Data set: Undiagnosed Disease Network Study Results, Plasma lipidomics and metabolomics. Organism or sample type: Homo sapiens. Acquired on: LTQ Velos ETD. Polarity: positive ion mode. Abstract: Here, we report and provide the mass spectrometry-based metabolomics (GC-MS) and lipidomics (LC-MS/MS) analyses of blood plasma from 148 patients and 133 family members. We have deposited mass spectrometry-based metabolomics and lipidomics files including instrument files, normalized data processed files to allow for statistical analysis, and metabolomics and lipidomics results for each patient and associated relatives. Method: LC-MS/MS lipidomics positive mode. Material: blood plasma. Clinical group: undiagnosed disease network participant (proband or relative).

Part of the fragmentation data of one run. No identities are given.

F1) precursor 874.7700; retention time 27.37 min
abundant, over 50%	857.6832
less abundant, 10 to 50%	574.4949 / 575.5027 / 576.5054 / 577.5096 / 578.4902 / 579.5190 / 600.5102 / 601.5011
low abundance, up to 10%	599.4722 / 603.4911 / 839.7156

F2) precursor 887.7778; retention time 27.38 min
abundant, over 50%	870.7943
less abundant, 10 to 50%	589.5369 / 590.5159 / 599.4956 / 600.5114 / 602.6205
low abundance, up to 10%	565.5717 / 587.6118 / 588.5115 / 592.5992 / 601.5032 / 616.6616 / 852.8654 / 870.0905

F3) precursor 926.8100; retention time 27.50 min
abundant, over 50%	909.7446
less abundant, 10 to 50%	576.5115 / 577.4921 / 578.5051 / 604.5143 / 626.4988 / 627.5016 / 652.5036 / 653.5049 / 908.7824
low abundance, up to 10%	575.4813 / 579.5026 / 602.5201 / 603.4930 / 605.5202 / 625.5558 / 628.5149 / 629.5313 / 651.5106 / 891.8223

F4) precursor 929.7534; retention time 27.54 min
abundant, over 50%	929.7436
less abundant, 10 to 50%	625.5016 / 647.4851 / 673.5026
low abundance, up to 10%	577.4553 / 597.4589 / 599.4999 / 600.5046 / 603.5195 / 623.5181 / 626.4771 / 648.4694 / 649.4924 / 651.5986 / 674.5004 / 911.7418

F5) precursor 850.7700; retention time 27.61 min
abundant, over 50%	550.5229 / 551.5030 / 576.5305 / 577.5302
less abundant, 10 to 50%	549.5034 / 575.5349 / 578.5363 / 579.5369 / 604.5577 / 605.5652 / 833.7754
low abundance, up to 10%	603.5637 / 832.9484

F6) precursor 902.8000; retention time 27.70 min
abundant, over 50%	602.5728 / 603.5576 / 885.8172
less abundant, 10 to 50%	601.6087 / 604.5612 / 605.5624
low abundance, up to 10%	867.8314 / 884.8569

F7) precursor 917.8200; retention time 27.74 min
abundant, over 50%	635.6605 / 900.0790 / 917.8079
less abundant, 10 to 50%	585.8508 / 624.6339 / 647.5139 / 648.5163 / 661.7809 / 832.8642 / 857.7781
low abundance, up to 10%	309.2630 / 337.3273 / 379.4418 / 383.3252 / 442.2288 / 551.5869 / 573.4305 / 577.6932 / 591.6934 / 595.6343 / 597.7447 / 601.5403 / 611.5703 / 613.6943 / 614.3701 / 619.6451 / 625.5934 / 626.7141 / 629.5798 / 637.6694 / 649.6016 / 650.7315 / 662.5825 / 703.7272 / 757.8835 / 890.1180

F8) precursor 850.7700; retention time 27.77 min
abundant, over 50%	552.5818 / 553.5826 / 576.6048 / 577.5685
less abundant, 10 to 50%	550.5936 / 551.5949 / 575.5788 / 578.5594 / 579.6005 / 833.7994
low abundance, up to 10%	549.5903 / 604.6228 / 605.6100 / 815.7886

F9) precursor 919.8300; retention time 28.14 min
abundant, over 50%	577.6534 / 615.6587 / 623.4702 / 662.8051 / 663.6322 / 701.6583 / 876.7177 / 901.1190 / 901.9749
less abundant, 10 to 50%	526.5262 / 552.7786 / 573.7108 / 580.4083 / 581.5190 / 591.7877 / 599.8331 / 603.5763 / 606.5457 / 619.7441 / 625.8062 / 637.9216 / 649.8178 / 681.6591 / 817.7624 / 833.0671 / 845.7587 / 861.9390 / 902.8770

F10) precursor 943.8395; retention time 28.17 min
abundant, over 50%	925.0187 / 926.0181
less abundant, 10 to 50%	201.1254 / 245.3001 / 381.3981 / 478.6654 / 574.4700 / 596.0948 / 611.6329 / 622.6948 / 628.7711 / 634.5836 / 643.6020 / 645.5673 / 646.4561 / 687.5125 / 858.8414 / 883.8904 / 926.9435
low abundance, up to 10%	251.0292 / 280.1274 / 306.3004 / 407.3723 / 591.3813 / 606.8440 / 619.5984 / 629.6706 / 632.4327 / 644.7495 / 658.6248 / 663.7322 / 867.6905 / 882.8959 / 894.0294 / 897.7357 / 910.1154

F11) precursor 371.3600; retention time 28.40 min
abundant, over 50%	244.2563 / 258.2710 / 260.2938
less abundant, 10 to 50%	135.1444 / 136.1197 / 147.1190 / 148.1461 / 149.1626 / 150.1557 / 161.1520 / 162.1536 / 163.1387 / 175.1697 / 176.1660 / 189.1791 / 190.1982 / 203.2155 / 204.2115 / 205.2190 / 206.2071 / 215.2455 / 216.2234 / 217.1945 / 218.2099 / 220.2223 / 234.2681 / 243.2487 / 245.2801 / 248.2879 / 259.2563 / 261.2557 / 274.3209 / 275.3453 / 287.2775 / 288.2910 / 289.3162

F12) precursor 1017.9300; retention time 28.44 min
abundant, over 50%	369.3616 / 649.6092
less abundant, 10 to 50%	647.6031
low abundance, up to 10%	493.4160 / 565.4799 / 729.6414 / 737.7608

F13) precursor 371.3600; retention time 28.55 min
abundant, over 50%	162.0816 / 234.1793 / 244.1866 / 245.2617 / 258.1866 / 259.1894 / 260.1948 / 288.2461 / 289.2965
less abundant, 10 to 50%	135.0488 / 136.0700 / 147.1494 / 148.0925 / 149.1448 / 150.1140 / 161.1043 / 163.1259 / 175.1350 / 176.1216 / 189.1241 / 190.0977 / 203.1280 / 204.1316 / 205.1588 / 216.1612 / 217.2333 / 218.1658 / 220.2033 / 230.1495 / 233.1979 / 235.2061 / 243.1862 / 261.2015 / 274.2341 / 275.2234 / 287.2188

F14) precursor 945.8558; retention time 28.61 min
abundant, over 50%	885.9344 / 945.8491
less abundant, 10 to 50%	320.8014 / 576.7875 / 577.9445 / 645.6020 / 646.5335 / 664.5480 / 674.6280 / 884.8063 / 927.7931 / 928.8471
low abundance, up to 10%	341.1333 / 421.4424 / 554.3914 / 574.5452 / 599.6133 / 601.5842 / 602.5294 / 603.6060 / 619.8699 / 630.5594 / 647.6785 / 648.6159 / 659.6514 / 663.5932 / 665.5180 / 666.5284 / 682.6757 / 689.8676 / 727.7057 / 797.0280 / 887.7234 / 910.0414 / 917.7253 / 927.1204

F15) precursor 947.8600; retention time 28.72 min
abundant, over 50%	579.5063 / 623.7052 / 667.5983 / 887.8740
less abundant, 10 to 50%	399.3351 / 543.6719 / 578.6777 / 602.9559 / 603.5964 / 605.6988 / 611.7170 / 622.9500 / 643.6425 / 644.6647 / 647.5359 / 649.8348 / 650.5210 / 663.7188 / 665.6586 / 666.6835 / 668.6537 / 669.6581 / 676.6604 / 677.5120 / 691.8430 / 707.3512 / 709.6039 / 817.6249 / 859.8378 / 863.6985 / 879.5412 / 889.7636 / 907.4416 / 929.3795 / 929.9860 / 930.8366

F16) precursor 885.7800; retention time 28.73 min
abundant, over 50%	600.5540 / 602.5284 / 628.5432
less abundant, 10 to 50%	599.5807 / 601.5514 / 606.6017 / 627.5930 / 629.5350
low abundance, up to 10%	577.5836 / 578.5535 / 579.5610 / 580.5641 / 603.5338 / 605.5850

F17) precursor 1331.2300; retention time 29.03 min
abundant, over 50%	673.5981 / 680.6348
less abundant, 10 to 50%	463.5027 / 961.0844 / 966.7971 / 1202.5979 / 1218.3600 / 1269.3541 / 1270.1279 / 1272.0243 / 1283.7712 / 1286.1722 / 1313.3491
low abundance, up to 10%	889.8465

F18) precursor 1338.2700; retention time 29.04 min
abundant, over 50%	680.7043 / 1320.7406
less abundant, 10 to 50%	373.4560 / 934.0027 / 1054.5978 / 1064.3569 / 1094.9667 / 1250.2728 / 1252.9600 / 1277.7987 / 1279.1946 / 1301.1158 / 1302.2831
low abundance, up to 10%	895.8308 / 1084.8923 / 1085.7980 / 1171.5739 / 1215.2679 / 1233.7900 / 1280.0188 / 1284.7439

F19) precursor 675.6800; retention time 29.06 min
abundant, over 50%	305.2178 / 306.2484
less abundant, 10 to 50%	307.2527 / 369.3127
low abundance, up to 10%	370.4391 / 371.4347

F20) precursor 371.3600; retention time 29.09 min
abundant, over 50%	244.2196 / 258.2314 / 260.2460
less abundant, 10 to 50%	135.0756 / 136.1050 / 147.0819 / 148.0912 / 149.1010 / 150.1196 / 161.1427 / 162.1471 / 163.1442 / 175.1342 / 176.1418 / 189.1319 / 190.1498 / 191.1643 / 203.2478 / 204.1892 / 205.1886 / 206.2133 / 216.1588 / 219.2387 / 220.2396 / 230.2261 / 234.2270 / 243.2113 / 245.2076 / 247.2692 / 248.2668 / 259.2420 / 261.3297 / 274.2701 / 275.2733 / 288.2684 / 289.2969

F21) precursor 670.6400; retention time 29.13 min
abundant, over 50%	303.2904 / 370.4274 / 371.3802
less abundant, 10 to 50%	301.1827 / 369.3769 / 614.3762 / 626.9529 / 652.4609 / 653.5735
low abundance, up to 10%	193.1925 / 313.2622 / 440.3545 / 441.5363 / 485.5229 / 555.4590 / 557.4656 / 582.2603 / 583.6066 / 611.3369 / 613.0767 / 642.5264

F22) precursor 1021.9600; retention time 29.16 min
abundant, over 50%	369.3740 / 370.3582
less abundant, 10 to 50%	371.3542 / 650.7114 / 651.6667 / 652.6877 / 653.7316 / 664.7589 / 690.6871 / 691.6661 / 699.7429 / 718.7671 / 725.8524 / 732.8110 / 733.8638 / 738.9410 / 739.7744 / 745.8234
low abundance, up to 10%	287.3564 / 363.3885 / 367.2931 / 368.4508 / 657.6732 / 665.8479 / 692.6021 / 698.7794 / 704.8060 / 705.8884 / 719.8386 / 724.7593 / 731.8542 / 737.8128 / 744.7474 / 759.9094 / 813.9670 / 909.9789

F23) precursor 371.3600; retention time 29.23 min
abundant, over 50%	149.1603 / 161.0967 / 162.1249 / 234.2050 / 244.2169 / 245.1986 / 258.2126 / 259.1909 / 289.2323
less abundant, 10 to 50%	135.0818 / 136.0745 / 147.0902 / 148.0908 / 150.1147 / 163.1223 / 175.1015 / 176.1480 / 189.1664 / 190.1353 / 191.1362 / 203.1154 / 204.1550 / 205.2364 / 216.1657 / 217.2378 / 220.2027 / 230.2477 / 231.1596 / 233.2039 / 235.1779 / 243.2144 / 260.2527 / 261.1977 / 274.2292 / 275.2051 / 288.2098

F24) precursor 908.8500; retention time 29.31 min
abundant, over 50%	606.6447 / 607.6265 / 609.5926
less abundant, 10 to 50%	578.6058 / 579.5881 / 605.6705 / 608.6085 / 634.6456 / 635.6460
low abundance, up to 10%	577.6228 / 633.7044 / 891.9185 / 908.8528

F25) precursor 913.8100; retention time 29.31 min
abundant, over 50%	628.5530 / 630.5346
less abundant, 10 to 50%	600.4901 / 627.6192 / 629.5640 / 656.5682
low abundance, up to 10%	599.5126 / 601.4940 / 605.5732 / 606.5751 / 607.5573 / 608.5826 / 631.5333 / 655.5584 / 657.5599

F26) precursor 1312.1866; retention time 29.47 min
abundant, over 50%	1252.1946 / 1294.2533
less abundant, 10 to 50%	371.1279 / 494.4161 / 793.8186 / 795.8091 / 849.3176 / 892.0353 / 960.2578 / 963.9164 / 1027.9847 / 1041.8940 / 1073.3948 / 1131.0729 / 1160.1576 / 1167.0953 / 1180.9347 / 1196.1754 / 1206.1284 / 1214.8077 / 1216.0343 / 1218.0276 / 1224.5092 / 1225.3943 / 1226.3362 / 1227.1567 / 1227.9373 / 1229.9474 / 1234.3326 / 1254.0735 / 1254.8750 / 1268.6179 / 1280.4392 / 1281.5104 / 1282.2886 / 1295.1250

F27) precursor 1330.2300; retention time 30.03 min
abundant, over 50%	675.6019 / 676.5329 / 677.6762
less abundant, 10 to 50%	1272.2106 / 1312.2903
low abundance, up to 10%	958.9678 / 974.6396 / 1141.9886 / 1142.5941 / 1185.1429 / 1245.2168 / 1261.9285 / 1269.9309 / 1274.3774 / 1288.4761 / 1294.0348 / 1311.0406

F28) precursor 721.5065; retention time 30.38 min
abundant, over 50%	597.4507 / 639.2885 / 661.4698 / 663.5294 / 702.7618 / 703.7973
less abundant, 10 to 50%	351.1993 / 352.3138 / 353.3375 / 397.4312 / 445.1624 / 483.3083 / 484.2798 / 489.4901 / 547.2086 / 551.4309 / 557.1285 / 557.9901 / 571.0675 / 571.9681 / 574.7285 / 575.6335 / 579.1174 / 582.0190 / 585.2388 / 595.3583 / 623.1454 / 635.8795 / 636.6410 / 640.2269 / 653.1197 / 662.4660 / 664.5057 / 675.7866 / 685.3513 / 704.6106

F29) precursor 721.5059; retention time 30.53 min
abundant, over 50%	597.5885 / 636.2404 / 639.1177
less abundant, 10 to 50%	352.2347 / 353.3128 / 397.2823 / 431.1583 / 555.3330 / 557.1640 / 565.6097 / 571.0365 / 581.4415 / 594.9844 / 598.5637 / 635.3259 / 637.1639 / 640.1819 / 651.2698 / 652.9438 / 654.0314 / 661.0605 / 662.0330 / 663.3229 / 664.2690 / 702.7823 / 703.8178 / 704.5896
low abundance, up to 10%	313.3225 / 422.3225 / 551.5240 / 569.3547 / 577.3873 / 623.2430 / 659.6915 / 677.2008 / 686.9182

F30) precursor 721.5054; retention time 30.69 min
abundant, over 50%	597.5392 / 636.2450 / 639.4357 / 653.0674 / 661.3636 / 663.5140 / 703.7446
less abundant, 10 to 50%	351.3513 / 352.2721 / 397.3204 / 463.3882 / 478.4200 / 533.7136 / 555.3312 / 557.1153 / 567.3404 / 571.2271 / 580.8867 / 585.9964 / 589.3372 / 595.4326 / 625.4261 / 633.8524 / 635.1860 / 637.1122 / 638.3880 / 640.3492 / 645.2991 / 654.1449 / 662.2388 / 677.6803 / 679.4794 / 691.6450 / 702.9064 / 704.5899 / 712.1979

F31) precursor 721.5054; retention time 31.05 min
abundant, over 50%	597.6097 / 636.3378 / 639.1246 / 653.3741 / 661.2633 / 703.6054
less abundant, 10 to 50%	184.0638 / 351.3320 / 353.0851 / 435.4473 / 443.4404 / 469.1902 / 475.7589 / 491.4526 / 505.4960 / 561.2162 / 571.0988 / 586.1132 / 595.4641 / 605.1428 / 617.1310 / 617.9305 / 622.7127 / 634.8867 / 637.2727 / 640.0894 / 647.5432 / 654.1616 / 663.4825 / 664.4449 / 671.2824 / 675.2252 / 677.5637 / 699.5204 / 702.6814 / 704.4424

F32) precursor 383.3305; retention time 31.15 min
abundant, over 50%	301.1672 / 365.2338
less abundant, 10 to 50%	323.0946 / 325.1327 / 327.0670
low abundance, up to 10%	105.1434 / 123.0479 / 137.1695 / 157.1396 / 159.1102 / 163.1819 / 175.0102 / 193.1622 / 239.2427 / 241.0470 / 251.2072 / 252.3169 / 253.2144 / 255.1743 / 268.0162 / 281.1830 / 295.1822 / 299.2355 / 308.9811 / 324.3953 / 339.1384 / 355.2951 / 366.2092

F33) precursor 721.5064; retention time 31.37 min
abundant, over 50%	721.5120
less abundant, 10 to 50%	597.4550 / 636.3624 / 639.0428 / 653.1414 / 661.3882 / 663.3605 / 703.5069
low abundance, up to 10%	351.2675 / 352.2887 / 397.3011 / 403.0876 / 498.7975 / 531.4842 / 549.4152 / 557.1548 / 563.3146 / 580.5001 / 581.3146 / 595.1398 / 596.4809 / 603.2111 / 621.3228 / 623.0815 / 634.3693 / 635.6996 / 637.1553 / 638.3937 / 640.1522 / 644.4180 / 662.3441 / 664.2228 / 669.5915 / 676.5687 / 702.6442 / 704.4323

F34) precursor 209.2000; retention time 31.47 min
abundant, over 50%	149.0408 / 167.0226 / 191.0583
low abundance, up to 10%	139.0877 / 182.2116

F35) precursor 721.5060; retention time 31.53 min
abundant, over 50%	597.5142 / 636.0024 / 639.1437 / 663.4696
less abundant, 10 to 50%	139.0223 / 351.3241 / 357.2368 / 371.2122 / 397.1983 / 427.2864 / 443.2886 / 445.1892 / 491.4307 / 499.1210 / 506.6963 / 571.7942 / 574.5101 / 581.2178 / 582.4666 / 584.7388 / 595.2049 / 606.1134 / 615.5987 / 623.3141 / 632.6769 / 633.6149 / 636.9550 / 640.0768 / 647.8483 / 653.4332 / 660.8475 / 661.5750 / 662.2966 / 677.2718 / 703.5586 / 704.5582

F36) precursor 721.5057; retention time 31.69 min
abundant, over 50%	721.5133
less abundant, 10 to 50%	597.5393 / 635.7730 / 639.2727 / 661.4490 / 663.6616 / 703.6043
low abundance, up to 10%	352.2092 / 397.1793 / 443.0317 / 520.5010 / 533.6257 / 558.1373 / 575.6971 / 576.9289 / 585.9567 / 594.3589 / 607.8455 / 615.3434 / 617.8698 / 633.3430 / 634.6563 / 636.4926 / 637.2970 / 647.5786 / 652.4315 / 653.1811 / 653.8757 / 659.0758 / 662.8028 / 664.5691 / 669.6672 / 675.4816 / 677.5716 / 702.6655 / 704.6337

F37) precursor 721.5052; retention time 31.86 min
abundant, over 50%	597.5197 / 639.2072 / 703.2636
less abundant, 10 to 50%	351.0728 / 353.3754 / 397.2615 / 479.4909 / 575.5864 / 579.2234 / 581.3206 / 595.3815 / 596.1442 / 607.4080 / 609.6561 / 615.0587 / 622.8681 / 633.5957 / 634.7154 / 635.7147 / 636.4112 / 637.1455 / 640.0740 / 643.9083 / 647.5860 / 653.3369 / 654.1165 / 658.5473 / 660.9086 / 661.7922 / 663.2564 / 664.1100 / 678.5756 / 679.6223 / 703.8646 / 704.6831 / 712.7350

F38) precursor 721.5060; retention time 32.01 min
abundant, over 50%	597.5476 / 636.4763 / 661.4177 / 663.4688 / 703.5753
less abundant, 10 to 50%	277.1685 / 329.1938 / 397.3971 / 407.2697 / 457.1269 / 493.2624 / 533.4238 / 571.3102 / 572.1950 / 575.4921 / 581.9517 / 585.1362 / 595.3094 / 604.6561 / 623.6257 / 625.4258 / 635.7119 / 639.2424 / 640.1278 / 653.1918 / 654.0032 / 659.9970 / 662.5042 / 677.3889 / 702.7816 / 704.6563
low abundance, up to 10%	335.3311 / 415.0207 / 620.9424 / 658.6143 / 698.7519

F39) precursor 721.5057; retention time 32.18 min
abundant, over 50%	721.5148
less abundant, 10 to 50%	597.4639 / 634.9693 / 636.2275 / 639.1799 / 661.3939 / 663.5963 / 685.7184 / 703.5347 / 704.5698
low abundance, up to 10%	353.2589 / 380.1872 / 397.3091 / 527.3461 / 533.4995 / 554.9897 / 571.0476 / 579.7220 / 580.9470 / 585.0015 / 589.4394 / 591.5333 / 593.2562 / 596.4296 / 598.6005 / 625.3515 / 637.2197 / 640.2386 / 643.7674 / 647.4549 / 653.1033 / 662.3157 / 662.9490 / 664.6655 / 677.2946 / 702.5735

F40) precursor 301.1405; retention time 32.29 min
abundant, over 50%	144.9440 / 219.2249 / 227.1049 / 241.2229 / 245.1216
less abundant, 10 to 50%	136.9933 / 142.1711 / 147.1427 / 149.0964 / 184.0830 / 189.0011 / 257.0756 / 258.0947 / 258.9249 / 265.2390 / 267.1703
low abundance, up to 10%	123.0171
